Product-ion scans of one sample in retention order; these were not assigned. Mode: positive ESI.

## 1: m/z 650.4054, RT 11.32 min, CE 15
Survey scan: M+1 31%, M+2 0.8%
mz 81.0683 intens 144; mz 89.0614 intens 58; mz 144.9960 intens 49; mz 184.0789 intens 95; mz 284.2975 intens 134; mz 318.1034 intens 101; mz 331.3351 intens 73; mz 406.1956 intens 107; mz 482.0578 intens 64; mz 496.1578 intens 171; mz 500.8560 intens 58; mz 522.8281 intens 61; mz 525.3511 intens 177; mz 557.3736 intens 58; mz 558.0900 intens 92; mz 578.1583 intens 67; mz 583.2294 intens 49; mz 598.7380 intens 55; mz 605.4952 intens 49; mz 615.3631 intens 119; mz 620.4048 intens 159; mz 620.6932 intens 119; mz 626.7297 intens 119; mz 650.4091 intens 999

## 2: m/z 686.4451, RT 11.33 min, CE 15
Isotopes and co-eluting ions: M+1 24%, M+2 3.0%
mz 112.8972 intens 515; mz 184.0709 intens 286; mz 313.2805 intens 429; mz 341.3112 intens 600; mz 370.2473 intens 243; mz 499.3721 intens 272; mz 565.3835 intens 215; mz 579.8801 intens 358; mz 617.5120 intens 257; mz 631.3234 intens 329; mz 641.5622 intens 443; mz 686.4406 intens 999; mz 686.4529 intens 541

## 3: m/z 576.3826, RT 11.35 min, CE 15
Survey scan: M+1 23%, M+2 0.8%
mz 67.9418 intens 12; mz 144.0882 intens 8; mz 146.9382 intens 14; mz 165.0944 intens 9; mz 193.1527 intens 7; mz 207.8422 intens 8; mz 226.0290 intens 13; mz 275.2046 intens 9; mz 297.7346 intens 7; mz 303.9015 intens 6; mz 325.9747 intens 6; mz 344.3097 intens 10; mz 349.2097 intens 6; mz 349.9329 intens 7; mz 364.2191 intens 9; mz 382.3220 intens 7; mz 395.2886 intens 8; mz 443.9033 intens 10; mz 450.3542 intens 8; mz 454.3674 intens 6; mz 456.0705 intens 8; mz 457.6615 intens 9; mz 474.1158 intens 8; mz 474.6638 intens 10; mz 486.4126 intens 8; mz 487.5447 intens 9; mz 494.9321 intens 7; mz 496.6747 intens 7; mz 509.7385 intens 7; mz 514.4935 intens 7; mz 543.9916 intens 10; mz 544.7388 intens 7; mz 549.1750 intens 8; mz 555.1715 intens 6; mz 566.7141 intens 6; mz 576.3806 intens 999

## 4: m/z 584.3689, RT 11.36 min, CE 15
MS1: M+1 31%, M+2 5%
mz 71.0852 intens 27; mz 131.8310 intens 24; mz 146.1333 intens 21; mz 263.0033 intens 17; mz 288.3403 intens 23; mz 296.0999 intens 18; mz 302.9117 intens 40; mz 335.6779 intens 36; mz 356.7691 intens 24; mz 367.1101 intens 21; mz 378.0201 intens 20; mz 385.4478 intens 54; mz 398.6667 intens 18; mz 413.8472 intens 21; mz 418.6786 intens 16; mz 439.1578 intens 26; mz 443.2871 intens 19; mz 467.3214 intens 21; mz 474.0934 intens 49; mz 481.4775 intens 20; mz 482.0194 intens 23; mz 484.1332 intens 26; mz 491.4847 intens 17; mz 496.1424 intens 32; mz 514.6061 intens 21; mz 516.2127 intens 24; mz 525.1649 intens 20; mz 533.5897 intens 16; mz 538.3839 intens 22; mz 554.3539 intens 16; mz 555.3818 intens 19; mz 556.5626 intens 43; mz 566.6415 intens 47; mz 575.2369 intens 31; mz 584.3612 intens 527; mz 584.3727 intens 999

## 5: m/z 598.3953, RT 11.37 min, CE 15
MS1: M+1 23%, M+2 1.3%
mz 95.0887 intens 73; mz 119.0861 intens 67; mz 122.9223 intens 39; mz 125.1035 intens 35; mz 166.1344 intens 39; mz 189.0723 intens 77; mz 201.1152 intens 51; mz 306.9149 intens 51; mz 313.2759 intens 49; mz 326.1483 intens 53; mz 332.9852 intens 55; mz 342.3544 intens 37; mz 390.2124 intens 37; mz 423.0209 intens 69; mz 431.2539 intens 49; mz 464.8149 intens 61; mz 466.2303 intens 31; mz 469.2742 intens 35; mz 474.3326 intens 27; mz 478.9846 intens 31; mz 488.4872 intens 37; mz 511.3378 intens 73; mz 519.3759 intens 51; mz 523.8736 intens 104; mz 532.3520 intens 77; mz 532.3915 intens 90; mz 554.5549 intens 75; mz 598.3942 intens 999

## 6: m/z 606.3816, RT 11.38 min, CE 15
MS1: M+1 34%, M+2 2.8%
mz 184.0731 intens 569; mz 266.2791 intens 87; mz 307.1830 intens 64; mz 326.9621 intens 129; mz 355.0646 intens 69; mz 399.9860 intens 317; mz 436.0587 intens 64; mz 475.3272 intens 78; mz 489.4277 intens 78; mz 495.2722 intens 96; mz 500.2679 intens 197; mz 500.5176 intens 115; mz 500.5863 intens 152; mz 606.3839 intens 999

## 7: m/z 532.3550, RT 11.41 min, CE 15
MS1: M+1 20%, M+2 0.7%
mz 55.0002 intens 11; mz 64.8874 intens 12; mz 92.9993 intens 17; mz 96.9339 intens 12; mz 123.0698 intens 32; mz 125.9196 intens 17; mz 128.9957 intens 15; mz 138.8669 intens 14; mz 140.0575 intens 11; mz 149.0653 intens 14; mz 226.8972 intens 12; mz 227.8793 intens 13; mz 239.1297 intens 12; mz 260.2489 intens 13; mz 287.9637 intens 14; mz 331.3967 intens 15; mz 344.7060 intens 18; mz 351.3089 intens 20; mz 354.7285 intens 15; mz 361.0561 intens 18; mz 373.9034 intens 15; mz 386.8604 intens 16; mz 397.6831 intens 24; mz 401.3302 intens 23; mz 402.7979 intens 15; mz 413.7919 intens 18; mz 422.8257 intens 13; mz 427.8896 intens 13; mz 440.8661 intens 16; mz 443.2297 intens 14; mz 498.0085 intens 15; mz 506.7011 intens 13; mz 517.3621 intens 13; mz 518.8221 intens 14; mz 522.8630 intens 13; mz 532.3546 intens 999

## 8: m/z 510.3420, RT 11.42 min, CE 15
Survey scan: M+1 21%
mz 110.0316 intens 6; mz 150.8164 intens 6; mz 174.9222 intens 7; mz 226.1551 intens 6; mz 227.2002 intens 12; mz 256.9290 intens 7; mz 285.2733 intens 6; mz 338.3939 intens 9; mz 349.1791 intens 9; mz 362.4345 intens 7; mz 370.1389 intens 13; mz 370.2863 intens 9; mz 374.3557 intens 7; mz 376.4030 intens 7; mz 382.7845 intens 7; mz 389.6816 intens 7; mz 390.9727 intens 10; mz 399.3009 intens 18; mz 402.0742 intens 9; mz 403.1495 intens 6; mz 403.9750 intens 9; mz 420.6989 intens 7; mz 423.1607 intens 6; mz 427.8991 intens 14; mz 433.3579 intens 7; mz 446.2145 intens 13; mz 455.1902 intens 6; mz 462.8386 intens 13; mz 465.1478 intens 6; mz 469.3310 intens 6; mz 470.2407 intens 6; mz 476.7392 intens 7; mz 479.2408 intens 8; mz 494.9222 intens 7; mz 507.5301 intens 10; mz 510.3423 intens 999

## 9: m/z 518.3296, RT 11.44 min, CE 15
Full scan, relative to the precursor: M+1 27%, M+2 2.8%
mz 122.9238 intens 949; mz 219.1782 intens 774; mz 234.2524 intens 375; mz 251.0491 intens 475; mz 251.2502 intens 575; mz 312.9547 intens 549; mz 344.1516 intens 699; mz 359.3179 intens 649; mz 363.1676 intens 741; mz 363.1747 intens 732; mz 408.9964 intens 624; mz 419.2352 intens 999; mz 454.2006 intens 375; mz 484.4122 intens 849; mz 518.3354 intens 599

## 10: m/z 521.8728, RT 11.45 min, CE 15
mz 206.2353 intens 766; mz 251.0496 intens 766; mz 273.2964 intens 999; mz 363.2845 intens 666; mz 488.3297 intens 800; mz 488.8236 intens 866

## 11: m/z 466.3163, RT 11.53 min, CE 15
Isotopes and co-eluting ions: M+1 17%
mz 119.9485 intens 538; mz 180.0687 intens 999; mz 240.2297 intens 442; mz 258.7329 intens 383; mz 311.0822 intens 461; mz 427.3047 intens 288; mz 431.9288 intens 615

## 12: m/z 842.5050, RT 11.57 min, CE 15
mz 133.0988 intens 71; mz 184.0701 intens 68; mz 184.0755 intens 114; mz 272.2389 intens 68; mz 365.2056 intens 133; mz 444.0098 intens 65; mz 485.2448 intens 150; mz 524.2994 intens 92; mz 559.4543 intens 117; mz 598.5054 intens 68; mz 622.4912 intens 114; mz 641.5181 intens 87; mz 645.4592 intens 62; mz 659.4656 intens 117; mz 661.4670 intens 193; mz 661.4869 intens 103; mz 662.4634 intens 99; mz 662.4822 intens 86; mz 671.3337 intens 65; mz 680.9540 intens 87; mz 695.3634 intens 90; mz 699.6279 intens 111; mz 701.5072 intens 98; mz 742.7102 intens 114; mz 783.4216 intens 163; mz 783.4382 intens 305; mz 783.4531 intens 84; mz 784.4303 intens 79; mz 784.4504 intens 291; mz 785.4351 intens 212; mz 785.4520 intens 98; mz 785.4679 intens 157; mz 795.9066 intens 65; mz 807.5710 intens 90; mz 840.6093 intens 62; mz 842.5079 intens 999

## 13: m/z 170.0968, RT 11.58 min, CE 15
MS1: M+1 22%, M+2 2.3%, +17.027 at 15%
mz 93.0583 intens 326; mz 128.1396 intens 148; mz 143.0670 intens 163; mz 143.0854 intens 193; mz 150.0472 intens 111; mz 158.0973 intens 178; mz 160.8510 intens 119; mz 170.0986 intens 999

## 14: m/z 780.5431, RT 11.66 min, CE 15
mz 71.0719 intens 43; mz 107.0859 intens 59; mz 184.0732 intens 999; mz 257.1721 intens 70; mz 274.1425 intens 70; mz 363.0048 intens 51; mz 370.2483 intens 62; mz 494.3250 intens 84; mz 553.6187 intens 74; mz 576.5115 intens 74; mz 597.4756 intens 125; mz 597.4885 intens 314; mz 598.4850 intens 64; mz 599.4739 intens 53; mz 639.3123 intens 59; mz 652.0501 intens 70; mz 653.2680 intens 90; mz 655.2916 intens 51; mz 655.4872 intens 47; mz 705.4672 intens 70; mz 720.2914 intens 47; mz 721.4635 intens 314; mz 721.4805 intens 231; mz 722.4797 intens 43; mz 722.5023 intens 49; mz 723.4954 intens 70; mz 747.1827 intens 66; mz 751.3683 intens 70; mz 780.5341 intens 264; mz 780.5491 intens 517

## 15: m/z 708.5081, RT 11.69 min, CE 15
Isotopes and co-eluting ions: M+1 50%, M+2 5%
mz 327.0773 intens 103; mz 383.1410 intens 213; mz 384.1435 intens 89; mz 439.2014 intens 420; mz 440.2036 intens 200; mz 495.2647 intens 999; mz 496.2646 intens 281; mz 497.2795 intens 48; mz 551.3268 intens 464; mz 552.3282 intens 228; mz 552.3433 intens 65; mz 607.3776 intens 90; mz 607.3906 intens 448; mz 608.3943 intens 241; mz 663.4489 intens 594; mz 664.4472 intens 153; mz 664.4605 intens 211; mz 708.5035 intens 69

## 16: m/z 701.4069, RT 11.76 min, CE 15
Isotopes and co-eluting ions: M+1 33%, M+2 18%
mz 91.0578 intens 18; mz 184.0759 intens 14; mz 185.0812 intens 25; mz 192.9448 intens 14; mz 248.9866 intens 13; mz 298.0310 intens 12; mz 322.0087 intens 11; mz 383.1513 intens 18; mz 409.7536 intens 14; mz 421.1323 intens 24; mz 424.3228 intens 17; mz 427.9226 intens 36; mz 468.0020 intens 27; mz 495.2781 intens 21; mz 495.8162 intens 26; mz 525.3330 intens 15; mz 552.4915 intens 14; mz 562.4904 intens 18; mz 568.3921 intens 13; mz 578.9089 intens 27; mz 580.5385 intens 18; mz 587.3936 intens 15; mz 597.2708 intens 17; mz 599.5000 intens 11; mz 601.3837 intens 18; mz 607.3857 intens 44; mz 612.2011 intens 17; mz 617.5590 intens 15; mz 617.6697 intens 12; mz 623.1387 intens 15; mz 625.5407 intens 13; mz 632.0930 intens 11; mz 663.4522 intens 36; mz 665.0784 intens 11; mz 683.4323 intens 23; mz 701.4065 intens 999

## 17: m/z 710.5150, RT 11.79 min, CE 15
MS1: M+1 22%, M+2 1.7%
mz 327.0725 intens 59; mz 327.0818 intens 64; mz 328.0827 intens 50; mz 383.1406 intens 71; mz 384.1422 intens 82; mz 439.2036 intens 282; mz 440.2051 intens 317; mz 441.2097 intens 99; mz 495.2633 intens 319; mz 496.2665 intens 965; mz 497.2686 intens 289; mz 551.3257 intens 166; mz 552.3302 intens 602; mz 553.3237 intens 51; mz 553.3333 intens 122; mz 607.3923 intens 115; mz 608.3908 intens 722; mz 609.3937 intens 213; mz 663.4478 intens 42; mz 664.4540 intens 999; mz 665.4550 intens 339; mz 666.4540 intens 55; mz 710.5125 intens 52

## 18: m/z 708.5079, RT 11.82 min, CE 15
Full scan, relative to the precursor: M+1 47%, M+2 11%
mz 327.0776 intens 75; mz 383.1381 intens 214; mz 439.2019 intens 509; mz 440.2040 intens 147; mz 495.2641 intens 999; mz 496.2667 intens 376; mz 497.2696 intens 74; mz 551.3267 intens 628; mz 552.3292 intens 216; mz 553.3295 intens 59; mz 607.3889 intens 585; mz 608.3938 intens 288; mz 609.3961 intens 83; mz 663.4501 intens 781; mz 664.4562 intens 435; mz 665.4543 intens 88; mz 708.5083 intens 98

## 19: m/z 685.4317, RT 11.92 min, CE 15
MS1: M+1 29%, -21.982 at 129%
mz 78.0778 intens 197; mz 133.0666 intens 137; mz 173.1311 intens 168; mz 259.9929 intens 181; mz 339.2873 intens 162; mz 459.2366 intens 212; mz 472.4091 intens 175; mz 492.2824 intens 412; mz 494.7119 intens 137; mz 557.9561 intens 168; mz 563.1767 intens 150; mz 567.0367 intens 112; mz 601.2520 intens 143; mz 639.3448 intens 94; mz 685.4243 intens 999

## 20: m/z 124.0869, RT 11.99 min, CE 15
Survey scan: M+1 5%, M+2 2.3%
mz 58.0385 intens 999; mz 67.4714 intens 875; mz 80.0505 intens 875; mz 102.8153 intens 645; mz 108.6579 intens 645; mz 124.0851 intens 829

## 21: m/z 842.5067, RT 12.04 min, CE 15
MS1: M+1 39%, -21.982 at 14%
mz 86.0974 intens 168; mz 125.0005 intens 137; mz 146.9780 intens 102; mz 184.0733 intens 388; mz 184.0784 intens 174; mz 339.2859 intens 157; mz 388.1866 intens 114; mz 479.4243 intens 133; mz 484.3064 intens 200; mz 583.3801 intens 153; mz 583.8835 intens 204; mz 603.5382 intens 110; mz 653.6092 intens 121; mz 659.4314 intens 105; mz 659.4424 intens 174; mz 661.4575 intens 132; mz 661.4769 intens 114; mz 662.2980 intens 157; mz 669.4820 intens 200; mz 696.4117 intens 110; mz 713.8163 intens 129; mz 754.5178 intens 165; mz 774.4907 intens 147; mz 776.4421 intens 224; mz 776.5236 intens 184; mz 783.4208 intens 269; mz 783.4317 intens 515; mz 784.4410 intens 340; mz 785.4880 intens 212; mz 808.3359 intens 110; mz 808.5722 intens 184; mz 810.1637 intens 125; mz 832.5827 intens 239; mz 836.6346 intens 114; mz 839.5116 intens 239; mz 842.4987 intens 999

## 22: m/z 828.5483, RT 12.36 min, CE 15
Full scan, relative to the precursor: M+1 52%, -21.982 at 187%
mz 86.0964 intens 113; mz 105.0713 intens 47; mz 125.0013 intens 56; mz 146.9817 intens 127; mz 184.0733 intens 999; mz 191.9354 intens 42; mz 489.2352 intens 80; mz 623.5040 intens 64; mz 645.4839 intens 740; mz 646.4830 intens 343; mz 647.4838 intens 94; mz 647.4968 intens 78; mz 769.4732 intens 364; mz 770.4670 intens 99; mz 770.4811 intens 71; mz 770.4949 intens 54; mz 771.4363 intens 47; mz 771.4814 intens 55; mz 826.5865 intens 43; mz 828.5444 intens 891

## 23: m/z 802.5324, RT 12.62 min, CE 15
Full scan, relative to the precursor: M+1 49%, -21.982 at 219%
mz 86.0963 intens 94; mz 146.9813 intens 106; mz 184.0722 intens 364; mz 313.2702 intens 126; mz 447.2466 intens 47; mz 597.4720 intens 62; mz 597.4880 intens 62; mz 619.4659 intens 909; mz 620.4637 intens 331; mz 620.4772 intens 159; mz 621.4711 intens 55; mz 743.4563 intens 453; mz 744.4390 intens 47; mz 744.4645 intens 134; mz 745.4632 intens 43; mz 802.5302 intens 999

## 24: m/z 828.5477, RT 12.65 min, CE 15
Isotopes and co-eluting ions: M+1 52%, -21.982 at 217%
mz 81.0348 intens 36; mz 81.0691 intens 28; mz 86.0964 intens 61; mz 125.0004 intens 31; mz 132.0902 intens 39; mz 146.9813 intens 128; mz 184.0725 intens 372; mz 246.1873 intens 26; mz 338.7199 intens 26; mz 380.7383 intens 27; mz 478.3387 intens 43; mz 504.3446 intens 47; mz 521.4160 intens 43; mz 565.5233 intens 32; mz 567.2890 intens 32; mz 580.1010 intens 44; mz 623.4965 intens 172; mz 624.4885 intens 32; mz 645.4428 intens 35; mz 645.4767 intens 483; mz 645.4890 intens 516; mz 646.4769 intens 219; mz 646.4904 intens 324; mz 647.4892 intens 106; mz 649.5070 intens 42; mz 672.4930 intens 31; mz 705.6051 intens 27; mz 744.4549 intens 38; mz 769.4692 intens 245; mz 769.4824 intens 265; mz 770.4746 intens 99; mz 770.4911 intens 105; mz 771.4789 intens 87; mz 779.5464 intens 41; mz 828.5418 intens 999; mz 828.5589 intens 418

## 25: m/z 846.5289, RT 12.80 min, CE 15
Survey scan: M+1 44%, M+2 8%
mz 60.0804 intens 35; mz 71.0739 intens 35; mz 113.0221 intens 52; mz 184.0718 intens 56; mz 184.1227 intens 59; mz 534.7236 intens 50; mz 576.5146 intens 55; mz 581.9874 intens 39; mz 662.4448 intens 35; mz 662.4565 intens 47; mz 662.4756 intens 120; mz 663.4601 intens 103; mz 720.4659 intens 37; mz 785.4384 intens 74; mz 785.4607 intens 72; mz 786.4469 intens 840; mz 786.4751 intens 40; mz 787.4443 intens 336; mz 787.4612 intens 422; mz 788.4579 intens 162; mz 788.4858 intens 44; mz 788.6504 intens 49; mz 789.4628 intens 72; mz 804.9892 intens 50; mz 828.5380 intens 36; mz 844.5239 intens 174; mz 846.5228 intens 999

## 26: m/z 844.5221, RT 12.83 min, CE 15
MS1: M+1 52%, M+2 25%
mz 661.4493 intens 136; mz 662.4683 intens 31; mz 785.4498 intens 617; mz 786.4514 intens 368; mz 787.4545 intens 98; mz 844.5191 intens 999

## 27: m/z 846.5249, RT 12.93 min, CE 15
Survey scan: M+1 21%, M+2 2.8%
mz 162.9563 intens 44; mz 184.0759 intens 86; mz 461.9219 intens 42; mz 482.9792 intens 45; mz 569.3755 intens 71; mz 575.0845 intens 40; mz 575.5021 intens 52; mz 590.2088 intens 53; mz 603.0182 intens 54; mz 614.4706 intens 43; mz 620.8525 intens 54; mz 658.3549 intens 42; mz 661.4595 intens 41; mz 662.4484 intens 125; mz 662.4725 intens 96; mz 663.4541 intens 70; mz 766.3688 intens 43; mz 769.3371 intens 49; mz 773.4382 intens 42; mz 778.5352 intens 54; mz 779.5287 intens 50; mz 785.4543 intens 218; mz 786.4338 intens 141; mz 786.4531 intens 999; mz 787.4114 intens 51; mz 787.4376 intens 141; mz 787.4554 intens 472; mz 787.9561 intens 57; mz 788.4500 intens 187; mz 788.5240 intens 40; mz 789.4945 intens 48; mz 844.5307 intens 80; mz 846.5221 intens 973

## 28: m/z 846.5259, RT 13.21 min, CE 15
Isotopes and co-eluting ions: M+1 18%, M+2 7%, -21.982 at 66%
mz 184.0730 intens 41; mz 374.0468 intens 55; mz 525.3471 intens 42; mz 595.4676 intens 94; mz 624.5071 intens 78; mz 662.4617 intens 127; mz 662.4751 intens 82; mz 664.4666 intens 49; mz 670.9495 intens 46; mz 714.9507 intens 50; mz 723.7796 intens 43; mz 759.8346 intens 48; mz 778.5326 intens 315; mz 778.5507 intens 53; mz 779.5286 intens 57; mz 782.5696 intens 57; mz 785.4527 intens 153; mz 786.4483 intens 999; mz 787.4267 intens 68; mz 787.4517 intens 228; mz 787.4637 intens 111; mz 787.8958 intens 54; mz 788.4452 intens 86; mz 788.4612 intens 152; mz 789.4443 intens 55; mz 789.4775 intens 90; mz 794.5807 intens 48; mz 804.9940 intens 48; mz 819.8830 intens 42; mz 844.5145 intens 69; mz 846.5166 intens 502; mz 846.5345 intens 304

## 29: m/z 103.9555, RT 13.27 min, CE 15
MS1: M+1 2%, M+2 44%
mz 53.6678 intens 999

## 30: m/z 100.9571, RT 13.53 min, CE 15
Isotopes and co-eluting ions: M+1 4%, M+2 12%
mz 96.2445 intens 999

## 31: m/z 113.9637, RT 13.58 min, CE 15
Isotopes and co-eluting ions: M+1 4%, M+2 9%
mz 50.9150 intens 318; mz 51.9312 intens 530; mz 52.8976 intens 288; mz 53.9252 intens 484; mz 60.0039 intens 303; mz 68.9664 intens 409; mz 70.9934 intens 394; mz 72.0101 intens 348; mz 72.0843 intens 333; mz 77.0788 intens 272; mz 77.9733 intens 999; mz 83.8695 intens 787; mz 91.0969 intens 605; mz 91.8818 intens 318; mz 91.9635 intens 454; mz 96.9717 intens 288; mz 100.0483 intens 424; mz 103.9464 intens 696; mz 104.0915 intens 257; mz 111.9300 intens 515

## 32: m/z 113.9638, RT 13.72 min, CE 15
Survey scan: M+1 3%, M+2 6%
mz 73.1050 intens 428; mz 85.1122 intens 850; mz 88.0379 intens 457; mz 91.8902 intens 742; mz 100.0750 intens 428; mz 101.0995 intens 650; mz 104.8575 intens 628; mz 105.0063 intens 999; mz 110.0374 intens 428

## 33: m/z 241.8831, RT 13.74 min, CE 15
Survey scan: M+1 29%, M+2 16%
mz 71.9541 intens 544; mz 113.8827 intens 505; mz 113.9626 intens 369; mz 119.0025 intens 321; mz 119.9556 intens 524; mz 127.0206 intens 369; mz 128.0616 intens 718; mz 128.9031 intens 408; mz 130.8989 intens 447; mz 134.8906 intens 777; mz 135.8715 intens 381; mz 139.8609 intens 389; mz 140.8721 intens 291; mz 144.9053 intens 486; mz 149.9103 intens 699; mz 155.8598 intens 719; mz 156.8885 intens 505; mz 158.8880 intens 505; mz 161.8703 intens 699; mz 165.8644 intens 505; mz 166.9606 intens 758; mz 172.8621 intens 999; mz 172.8675 intens 302; mz 173.9297 intens 386; mz 180.9572 intens 563; mz 183.8974 intens 486; mz 184.8638 intens 408; mz 191.9280 intens 427; mz 201.1481 intens 369; mz 222.8464 intens 563

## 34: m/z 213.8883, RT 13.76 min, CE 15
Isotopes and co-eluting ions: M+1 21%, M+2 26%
mz 68.9652 intens 320; mz 86.9533 intens 156; mz 88.0734 intens 148; mz 90.9030 intens 749; mz 91.9006 intens 117; mz 92.9011 intens 318; mz 96.9603 intens 601; mz 97.9622 intens 214; mz 97.9660 intens 122; mz 100.9326 intens 187; mz 127.9985 intens 180; mz 131.9294 intens 880; mz 131.9490 intens 203; mz 133.9125 intens 437; mz 133.9267 intens 999; mz 135.9262 intens 434; mz 136.8783 intens 109; mz 182.9116 intens 187; mz 187.8618 intens 109; mz 189.0680 intens 140; mz 190.8754 intens 125; mz 196.0811 intens 297; mz 197.9220 intens 164; mz 211.8797 intens 297

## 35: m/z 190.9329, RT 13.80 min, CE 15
mz 72.9362 intens 749; mz 96.9630 intens 369; mz 111.9691 intens 395; mz 112.8983 intens 477; mz 112.9538 intens 999; mz 113.1003 intens 645; mz 113.9630 intens 708; mz 117.9107 intens 520; mz 132.9073 intens 562; mz 135.0401 intens 376; mz 135.0445 intens 617; mz 135.0600 intens 312; mz 149.9069 intens 312; mz 150.8892 intens 749; mz 151.9017 intens 456; mz 167.9174 intens 395; mz 168.9277 intens 437; mz 171.8894 intens 458; mz 188.9302 intens 479

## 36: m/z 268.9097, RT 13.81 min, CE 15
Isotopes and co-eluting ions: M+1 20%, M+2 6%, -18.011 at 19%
mz 70.9431 intens 463; mz 71.9272 intens 319; mz 89.9616 intens 420; mz 100.9584 intens 319; mz 118.9253 intens 637; mz 123.9986 intens 362; mz 127.8643 intens 348; mz 128.0641 intens 680; mz 132.9074 intens 596; mz 133.9118 intens 666; mz 140.8743 intens 550; mz 141.9595 intens 420; mz 142.8971 intens 376; mz 150.9174 intens 376; mz 151.1693 intens 319; mz 152.9027 intens 319; mz 153.8675 intens 594; mz 155.8627 intens 999; mz 156.8900 intens 333; mz 161.8676 intens 463; mz 167.8748 intens 594; mz 167.9137 intens 828; mz 168.9165 intens 402; mz 173.9327 intens 565; mz 185.8840 intens 767; mz 186.8342 intens 420; mz 186.8821 intens 463; mz 191.9436 intens 492; mz 192.8620 intens 420; mz 201.7641 intens 666; mz 208.8842 intens 666; mz 214.1565 intens 608; mz 214.8318 intens 362; mz 227.7884 intens 463; mz 245.8438 intens 348; mz 267.3088 intens 883

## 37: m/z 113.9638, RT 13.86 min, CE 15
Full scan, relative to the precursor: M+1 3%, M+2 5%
mz 58.2137 intens 519; mz 61.7504 intens 654; mz 62.1605 intens 619; mz 62.7124 intens 579; mz 62.9618 intens 519; mz 64.2482 intens 579; mz 66.6664 intens 719; mz 75.1663 intens 533; mz 77.2804 intens 335; mz 80.4615 intens 460; mz 80.5966 intens 999; mz 96.2413 intens 420; mz 99.4246 intens 300; mz 100.5101 intens 340; mz 100.8725 intens 639; mz 104.1950 intens 477; mz 104.5992 intens 699; mz 105.3588 intens 320

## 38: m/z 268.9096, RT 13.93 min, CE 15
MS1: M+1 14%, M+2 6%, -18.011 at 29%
mz 53.0185 intens 302; mz 95.9708 intens 303; mz 98.9203 intens 443; mz 111.9667 intens 251; mz 114.9658 intens 405; mz 121.8977 intens 303; mz 123.8941 intens 228; mz 127.8661 intens 240; mz 127.9925 intens 236; mz 128.8704 intens 354; mz 131.9059 intens 367; mz 139.8632 intens 228; mz 143.8602 intens 367; mz 143.8837 intens 303; mz 144.8646 intens 228; mz 150.9147 intens 266; mz 155.8574 intens 411; mz 155.8619 intens 362; mz 156.8908 intens 493; mz 158.8846 intens 480; mz 161.9038 intens 531; mz 168.9250 intens 278; mz 169.9150 intens 430; mz 172.8608 intens 835; mz 180.8661 intens 240; mz 182.9733 intens 253; mz 192.8750 intens 252; mz 196.8710 intens 253; mz 198.9318 intens 493; mz 199.1352 intens 303; mz 209.8173 intens 367; mz 210.8778 intens 999; mz 211.8837 intens 329; mz 214.8506 intens 266; mz 236.0624 intens 341; mz 254.8452 intens 367

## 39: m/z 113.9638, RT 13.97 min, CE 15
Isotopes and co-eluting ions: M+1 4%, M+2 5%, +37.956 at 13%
mz 61.0645 intens 583; mz 83.9698 intens 999; mz 102.8533 intens 624; mz 112.0849 intens 791

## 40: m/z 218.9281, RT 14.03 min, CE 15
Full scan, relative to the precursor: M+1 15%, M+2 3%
mz 93.9736 intens 389; mz 96.9586 intens 233; mz 97.9334 intens 222; mz 118.9739 intens 299; mz 120.9530 intens 289; mz 128.0616 intens 554; mz 132.9022 intens 422; mz 133.0483 intens 289; mz 133.9123 intens 999; mz 136.9324 intens 233; mz 139.0613 intens 344; mz 143.0727 intens 327; mz 143.0767 intens 228; mz 146.0704 intens 366; mz 148.9057 intens 222; mz 156.9759 intens 544; mz 158.9723 intens 300; mz 166.0428 intens 333; mz 177.9020 intens 289; mz 178.0759 intens 186; mz 179.9092 intens 433; mz 186.0762 intens 433; mz 188.8985 intens 255; mz 194.8986 intens 155; mz 195.9069 intens 255; mz 196.9182 intens 233; mz 217.0852 intens 710

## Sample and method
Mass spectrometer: Waters SYNAPT G2-S
